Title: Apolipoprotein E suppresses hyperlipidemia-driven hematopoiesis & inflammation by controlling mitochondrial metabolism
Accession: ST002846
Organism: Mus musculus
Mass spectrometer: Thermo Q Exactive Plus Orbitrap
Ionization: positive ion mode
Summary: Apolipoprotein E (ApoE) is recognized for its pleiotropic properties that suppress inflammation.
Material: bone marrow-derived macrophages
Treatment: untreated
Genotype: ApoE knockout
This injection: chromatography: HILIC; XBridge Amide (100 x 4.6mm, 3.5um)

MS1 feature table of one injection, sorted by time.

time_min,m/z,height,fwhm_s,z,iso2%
13.61,236.9981,2.8e5,18,-,-
13.61,298.1371,2.7e5,12,1,-
13.61,252.9720,1.3e5,23,-,-
13.61,271.0537,1.1e5,11,-,-
13.61,399.1441,1.1e5,21,-,-
13.61,338.0760,1.1e5,11,-,-
13.61,316.0511,9.6e4,18,-,-
13.61,291.1298,9.0e4,11,-,-
13.61,199.0012,8.7e4,154,-,-
13.61,293.0355,6.9e4,11,-,-
13.61,297.0065,6.5e4,16,-,-
13.61,205.1182,5.5e4,12,-,-
13.61,320.1189,5.3e4,12,-,-
13.61,274.9538,4.7e4,19,-,-
13.61,275.0247,4.0e4,16,-,-
13.61,186.0163,3.9e4,16,-,-
13.61,220.0368,3.2e4,7,-,-
13.61,378.0166,3.1e4,7,-,-
13.61,184.0617,3.1e4,35,-,-
13.64,295.1497,1.4e5,19,-,-
13.64,314.1109,4.6e4,12,-,-
13.64,273.1672,2.9e4,70,-,-
13.67,142.0218,4.6e4,25,-,-
13.70,199.1441,3.7e4,11,-,-
13.73,331.1473,1.0e5,35,-,-
13.73,422.0356,7.1e4,16,-,-
13.73,438.2077,6.7e4,25,-,-
13.76,309.1654,7.8e5,26,-,-
13.76,278.0634,1.7e5,12,-,-
13.76,283.0188,1.1e5,12,-,-
13.76,261.0370,9.5e4,12,-,-
13.76,225.0157,5.8e4,9,-,-
13.76,305.0007,4.4e4,11,-,-
13.76,426.9895,3.4e4,21,-,-
13.76,306.0930,2.9e4,7,-,-
13.79,532.1874,5.6e4,12,-,-
13.82,612.1264,1.3e5,11,-,-
13.82,348.0683,3.4e4,31,-,-
13.85,288.0583,1.4e5,19,-,-
13.85,325.0922,1.0e5,19,-,-
13.85,323.1809,5.4e4,14,-,-
13.85,242.9546,5.3e4,9,-,-
13.85,310.0401,5.1e4,19,-,-
13.85,326.0136,4.0e4,14,-,-
13.85,369.0558,3.4e4,12,-,-
13.85,266.0108,3.1e4,16,-,-
13.88,228.0371,2.1e5,19,-,-
13.88,244.0112,9.5e4,21,-,-
13.88,185.0707,5.9e4,18,-,-
13.91,264.0138,8.3e4,19,-,-
13.91,323.0677,3.9e4,14,-,-
13.91,124.9998,3.2e4,9,-,-
13.94,222.0291,8.5e5,19,1,7
13.94,184.0648,1.4e5,16,-,-
13.94,367.1390,1.0e5,14,-,-
13.94,347.0741,7.2e4,19,-,-
13.94,606.0838,7.2e4,9,-,-
13.94,284.0324,4.6e4,14,-,-
13.94,184.0834,4.5e4,26,-,-
13.94,389.1209,3.6e4,11,-,-
13.94,262.0506,3.1e4,12,-,-
13.97,279.9877,4.8e4,18,-,-
13.97,304.0319,4.7e4,19,-,-
13.97,441.1108,4.4e4,9,-,-
13.97,285.9959,3.8e4,18,-,-
14.00,327.1394,4.6e4,10,-,-
14.00,105.0459,4.0e4,38,-,-
14.02,205.1547,1.8e5,37,-,-
14.05,290.1460,8.6e4,12,-,-
14.05,433.1214,4.4e4,12,-,-
14.05,367.1820,3.2e4,26,-,-
14.14,599.1863,3.6e4,10,-,-
14.17,589.1473,8.8e4,12,-,-
14.20,149.1285,9.5e5,16,1,-
14.20,262.1399,9.5e4,14,-,-
14.20,344.1132,2.9e4,19,-,-
14.23,495.2198,3.2e4,7,-,-
14.26,449.0770,9.2e5,12,1,8
14.26,465.0516,2.3e5,12,1,14
14.26,471.0589,1.7e5,12,-,-
14.26,487.0337,8.7e4,12,-,-
14.26,483.0147,8.6e4,14,-,-
14.26,598.0677,8.2e4,12,-,-
14.26,509.0163,3.6e4,9,-,-
14.26,446.1350,3.3e4,21,-,-
14.26,360.1271,3.3e4,58,-,-
14.29,485.0101,4.8e4,12,-,-
14.29,493.0412,4.2e4,14,-,-
14.29,568.1136,3.1e4,9,-,-
14.37,319.1606,2.9e4,9,-,-
14.40,375.2235,6.0e4,10,-,-
14.43,64.0171,1.2e5,7,-,-
14.46,392.0950,3.4e4,14,-,-
14.49,78.9557,1.5e5,132,-,-
14.49,153.0902,3.1e4,87,-,-
14.55,589.1473,1.2e5,14,-,-
14.55,352.1613,2.9e4,80,-,-
14.58,189.1346,5.6e5,21,1,-
14.61,70.0652,1.4e5,14,-,-
14.61,242.6419,1.1e5,12,-,-
14.61,199.9991,9.7e4,22,-,-
14.61,551.9690,9.5e4,16,-,-
14.61,484.2760,7.5e4,10,-,-
14.61,567.9401,6.9e4,14,-,-
14.61,444.0311,5.1e4,21,-,-
14.61,589.9925,4.4e4,12,-,-
14.61,546.9986,3.8e4,9,-,-
14.63,529.9856,6.0e5,17,1,-
14.63,525.0294,4.0e5,17,1,-
14.63,206.0274,2.0e5,132,-,-
14.63,545.9592,1.7e5,17,-,-
14.63,570.9982,1.6e5,17,1,-
14.63,175.0917,1.0e5,17,-,-
14.63,175.1019,6.9e4,15,-,-
14.63,558.1594,6.6e4,10,-,-
14.63,214.6468,6.2e4,10,-,-
14.63,117.0739,5.7e4,63,-,-
14.63,218.1861,4.1e4,45,-,-
14.63,586.9755,3.6e4,10,-,-
14.63,259.0604,3.5e4,38,-,-
14.63,226.0853,3.3e4,17,-,-
14.63,189.0689,3.1e4,33,-,-
14.63,243.0742,3.1e4,14,-,-
14.63,149.0822,3.0e4,66,-,-
14.63,196.0042,3.0e4,7,-,-
14.63,201.0264,3.0e4,73,-,-
14.63,274.2378,3.0e4,57,-,-
14.66,175.1110,7.1e5,31,-,-
14.66,175.1127,6.9e5,32,-,-
14.66,682.1129,1.5e5,14,-,-
14.66,175.1066,1.5e5,31,-,-
14.66,175.0349,9.3e4,27,-,-
14.66,261.1939,8.4e4,12,-,-
14.66,177.1190,7.0e4,29,-,-
14.66,84.0574,6.6e4,72,-,-
14.66,766.0615,5.0e4,12,-,-
14.66,226.0737,3.8e4,21,-,-
14.66,208.0249,3.6e4,54,-,-
14.66,186.0430,3.3e4,12,-,-
14.69,744.0814,2.2e5,10,1,-
14.69,257.1092,8.7e4,17,-,-
14.69,704.0934,5.4e4,10,-,-
14.69,98.0601,3.1e4,50,-,-
14.72,213.0747,7.2e5,19,1,8
14.72,349.2302,1.6e5,19,-,-
14.72,175.1310,1.3e5,36,-,-
14.72,282.1786,5.9e4,15,-,-
14.72,196.9525,4.2e4,66,-,-
14.72,268.1630,4.1e4,14,-,-
14.72,338.1198,3.5e4,9,-,-
14.72,141.1023,3.1e4,92,-,-
14.72,230.1498,3.0e4,71,-,-
14.75,147.1127,9.4e5,5,-,-
14.75,175.1268,5.4e5,32,-,-
14.75,219.0828,3.2e5,17,-,-
14.75,371.2121,8.9e4,14,-,-
14.75,314.1132,8.4e4,19,-,-
14.75,179.0906,7.1e4,21,-,-
14.75,273.0869,5.2e4,15,-,-
14.75,190.1565,5.0e4,22,-,-
14.75,200.9966,3.7e4,26,-,-
14.75,232.1906,3.4e4,84,-,-
14.75,388.1827,3.0e4,10,-,-
14.78,235.0567,1.7e5,19,-,-
14.78,255.0594,6.0e4,15,-,-
14.78,271.0333,4.5e4,14,-,-
14.78,471.2177,3.7e4,22,-,-
14.78,200.0736,3.3e4,94,-,-
14.81,189.1506,6.9e4,19,-,-
14.81,397.1812,3.1e4,10,-,-
14.83,175.0567,3.9e4,26,-,-
14.83,159.0915,3.0e4,9,-,-
14.86,175.1473,1.1e5,10,-,-
14.86,175.0949,7.5e4,19,-,-
14.86,127.0727,5.7e4,34,-,-
14.86,179.1278,5.5e4,22,-,-
14.86,175.1391,4.1e4,17,-,-
14.89,556.1369,9.3e4,12,-,-
14.89,654.1073,8.8e4,25,-,-
14.89,175.1367,7.5e4,21,-,-
14.89,189.1528,6.1e4,12,-,-
14.89,174.0444,5.8e4,22,-,-
14.89,188.0547,3.4e4,85,-,-
14.92,147.1060,4.1e5,7,-,-
14.92,130.0974,2.9e5,34,-,-
14.92,158.0925,2.6e5,32,-,-
14.92,175.1089,2.6e5,48,-,-
14.92,147.1036,1.8e5,10,-,-
14.92,147.1013,7.5e4,19,-,-
14.92,129.1386,6.7e4,29,-,-
14.92,157.1082,5.1e4,31,-,-
14.92,233.0783,4.4e4,65,-,-
14.92,350.2281,3.9e4,27,-,-
14.92,164.1279,3.7e4,32,-,-
14.95,147.1176,3.3e5,22,-,-
14.95,651.1141,3.2e5,12,1,16
14.95,229.1032,1.5e5,29,-,-
14.95,130.0910,9.2e4,19,-,-
14.95,147.0919,7.6e4,20,-,-
14.95,191.1390,6.8e4,25,-,-
